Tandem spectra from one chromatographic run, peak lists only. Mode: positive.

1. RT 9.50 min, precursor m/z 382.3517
strong (>30%): 380.2473 380.1891 345.2566 344.1964 343.1636 326.8855 315.2018 315.0901 314.8499 243.9439 197.1374 133.1001 109.9714 99.0776

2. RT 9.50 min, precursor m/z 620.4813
strong (>30%): 618.9559 617.9249 617.1299 604.5972 555.8770 546.2505 545.2500 483.2867 284.2926 266.2767 263.1319 261.0975 239.0400 105.0695

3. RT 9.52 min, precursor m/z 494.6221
strong (>30%): 492.5465 453.7924 382.3063 359.3465 355.8474 289.9234 288.9268 281.0776 270.3169 251.1312 242.2819 226.9464 140.0709 95.0882

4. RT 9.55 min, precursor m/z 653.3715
strong (>30%): 620.9114 620.4083 607.2818 567.2964 566.2864 552.2740 550.2930 549.2843 504.2462 503.2458 492.2159 466.2287 465.2309 421.2377

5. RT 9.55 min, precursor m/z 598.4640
strong (>30%): 596.5058 596.4059 587.3951 563.2855 466.8865 443.3084 442.8937 413.9782 311.3224 291.0419 178.1198 177.1085 158.9620 105.0695

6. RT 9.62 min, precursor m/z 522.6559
strong (>30%): 520.5825 490.7641 478.2256 478.1864 411.2011 385.2333 358.8675 347.7044 330.8506 321.3294 279.1194 219.1940 216.1060 184.9041

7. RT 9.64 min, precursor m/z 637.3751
strong (>30%): 620.2946 619.2908 573.2479 560.2717 559.2682 546.2574 545.2557
medium (5-30%): 587.2579 574.2502 564.2740 561.2742 535.2720 503.2432 476.2145

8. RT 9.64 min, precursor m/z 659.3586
strong (>30%): 659.3673 641.2825 627.2640 613.2418 600.2657 595.2526 587.2658 586.2531 585.2529 525.8347 437.6958 423.3049 318.1703 252.8811

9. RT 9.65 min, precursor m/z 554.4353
strong (>30%): 552.6423 552.3949 551.8453 543.8815 543.3943 538.5807 490.8836 488.8491 477.2085 390.8778 388.7565 217.1077 199.1175 175.1633

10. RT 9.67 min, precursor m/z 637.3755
strong (>30%): 620.2938 619.2911 573.2501 560.2739 559.2690 546.2560 545.2549
medium (5-30%): 587.2609 574.2530 565.2784 564.2708 547.2644 485.2304 459.2219

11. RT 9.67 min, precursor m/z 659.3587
strong (>30%): 641.2749 613.2434 609.2453 599.2639 587.2612 586.2476 585.2425 569.2514 539.2111 537.2241 526.1890 500.2180 482.2100 456.8372

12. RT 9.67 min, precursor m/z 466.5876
strong (>30%): 464.5518 463.7738 463.3068 448.3335 443.3839 424.3291 387.2673 373.3341 294.9690 243.2918 242.2873 184.1556 161.0170 158.9734

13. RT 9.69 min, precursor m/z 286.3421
strong (>30%): 284.3371 284.2917 284.2252 269.3078 268.2958 236.1599 229.2097 225.1550 220.9352 197.7802 169.0138 135.1161 125.0911 120.0709

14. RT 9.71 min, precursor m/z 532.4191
strong (>30%): 530.4247 529.0188 521.8661 521.3843 496.3207 430.9114 402.7956 386.2375 301.2206 232.1287 226.9521
medium (5-30%): 530.3788 433.3103 329.2455

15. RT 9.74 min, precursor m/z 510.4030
strong (>30%): 508.5789
medium (5-30%): 507.8825 499.3441 467.3451 444.8510 384.7259 373.2183 314.7438 306.8978 232.1289 207.0363 199.1293 157.9988 128.9594

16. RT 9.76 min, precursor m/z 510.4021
strong (>30%): 508.5784
medium (5-30%): 508.8813 508.3981 508.3494 508.1455 507.2923 472.3133 468.9895 374.2337 322.0110 308.8868 239.1505 232.1256 210.1199

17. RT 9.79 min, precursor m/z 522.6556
strong (>30%): 520.8316 520.5758 520.3867 490.5216 446.2451 377.2149 287.9608 279.1260 252.8716 247.0455 235.0756 213.0892 184.8878 141.1632

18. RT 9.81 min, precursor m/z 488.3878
strong (>30%): 486.3218 485.8625 485.3216 477.8392 462.2540 356.9107 353.1205 351.2013 350.9366 254.1454 231.1057 226.9503 172.8589 140.0028

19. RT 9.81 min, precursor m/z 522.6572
strong (>30%): 506.5241 503.2559 488.8273 488.3313 485.9590 443.1411 387.1695 357.1927 341.2388 332.6850 288.9244 279.1166 205.0915 111.1157

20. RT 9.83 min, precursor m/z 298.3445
strong (>30%): 296.2965 296.1823 266.1763 237.7899 228.9602 219.8784 206.1101 198.1950 192.0694 191.9756 184.8898 159.9685 111.1179 101.0321

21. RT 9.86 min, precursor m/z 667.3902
strong (>30%): 665.4591 593.2654 576.2725 567.2944 566.2830 550.2900 549.2896 534.2625 521.2858 503.2415 492.2134 476.2168 465.2253 450.2840

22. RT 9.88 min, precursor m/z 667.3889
strong (>30%): 664.4272 649.3056 566.2892 549.2835 548.2371 523.2927 522.2934 492.2102 466.2512 465.2263 451.2132 362.9168
medium (5-30%): 576.2648 567.2905

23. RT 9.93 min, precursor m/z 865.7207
strong (>30%): 732.7736 729.7819 683.4191 663.8064 635.2335 617.7781 598.8361 556.6846 524.1208 468.3314 320.8773 226.9502 174.9344 158.9622

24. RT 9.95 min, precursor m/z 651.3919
strong (>30%): 647.4481 587.2652 560.2615 559.2701 550.2999 549.2939 545.2844 503.2431 499.2248 487.2127 459.2231 362.9246 226.9507 105.0717

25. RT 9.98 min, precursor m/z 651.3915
strong (>30%): 633.3037 560.2748 559.2716
medium (5-30%): 634.3091 588.2684 587.2653 580.2966 579.2947 561.2751 549.2856 531.2667 474.2328 473.2292 284.2934

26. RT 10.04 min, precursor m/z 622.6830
strong (>30%): 620.9180 604.6068 562.2899 561.2869 502.8763 493.4483 407.1046 352.8886 319.2339 266.2830 235.1374 233.1245 200.9495 176.1126

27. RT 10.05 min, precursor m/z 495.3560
strong (>30%): 413.2667 362.9229 226.9508
medium (5-30%): 493.5482 493.4175 493.2760 475.7102 473.0321 436.9886 414.2589 401.9821 240.2647 185.1154 185.0125

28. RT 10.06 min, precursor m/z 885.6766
strong (>30%): 495.2990 413.2655
medium (5-30%): 497.3076 496.3032 495.5670 494.5646 414.2674

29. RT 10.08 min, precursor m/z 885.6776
strong (>30%): 495.2989 413.2652
medium (5-30%): 497.3070 496.3003 495.5684 494.5652 414.2657

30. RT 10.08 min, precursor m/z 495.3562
strong (>30%): 473.3476 429.2363 415.2784 414.2701 413.2630 405.2997 320.8625 310.8430 294.3061 292.7006 271.3198 242.2814 226.9514 105.0328

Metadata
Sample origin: Cyanobacteria
Mass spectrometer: maXis
Preparation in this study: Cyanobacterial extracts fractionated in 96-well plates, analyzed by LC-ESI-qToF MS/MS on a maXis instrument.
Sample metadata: method: LC-ESI-qToF MS/MS, maXis
Dataset: Cyanobacteria
